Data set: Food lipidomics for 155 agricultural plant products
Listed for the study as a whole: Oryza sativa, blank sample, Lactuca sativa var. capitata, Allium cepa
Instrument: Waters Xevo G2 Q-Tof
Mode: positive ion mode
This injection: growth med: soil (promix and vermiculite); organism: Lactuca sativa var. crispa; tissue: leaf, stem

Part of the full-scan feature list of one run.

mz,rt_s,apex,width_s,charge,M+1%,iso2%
381.078,14,3.5e3,6,-,-,-
600.206,15,3.2e3,7,-,-,-
118.085,15,2.3e3,4,1,11,-
104.105,16,2.8e3,3,1,9,-
127.038,16,2.2e3,4,-,-,-
145.049,16,2.1e3,5,-,-,-
427.120,16,1.7e3,3,1,20,-
219.025,16,6.1e3,5,-,-,-
180.084,16,1.7e3,4,1,20,-
291.046,17,6.3e3,5,-,-,-
203.051,18,1.1e4,6,-,-,-
275.072,18,4.6e3,3,-,-,-
415.171,18,2.6e3,5,1,19,-
365.103,19,2.4e3,2,-,-,-
621.135,19,2.4e3,3,-,-,-
399.198,20,2.7e3,3,1,25,-
163.133,21,2.1e3,4,-,-,-
225.146,21,1.8e3,4,-,-,-
179.143,26,3.2e3,7,-,-,-
199.133,27,2.6e3,7,-,-,-
181.123,28,3.0e3,7,1,20,-
275.277,37,1.8e3,4,-,-,-
274.273,39,9.3e3,8,-,-,-
275.275,41,1.7e3,5,-,-,-
213.148,41,3.2e3,8,-,-,-
181.124,41,2.0e3,3,-,-,-
230.247,43,3.7e3,8,-,-,-
267.184,48,1.8e3,5,-,-,-
288.291,49,1.8e3,1,-,-,-
293.210,53,1.9e3,1,-,-,-
227.164,53,6.4e3,7,1,14,2
181.122,54,3.0e3,7,-,-,-
293.210,56,1.8e3,3,1,26,-
223.064,62,2.2e3,5,-,-,-
223.062,64,1.9e3,4,-,-,-
223.066,64,1.8e3,2,-,-,-
599.406,69,2.0e3,7,1,35,-
205.086,77,4.7e3,6,-,-,-
316.283,77,6.4e3,6,1,17,3
149.023,78,1.9e4,6,1,9,-
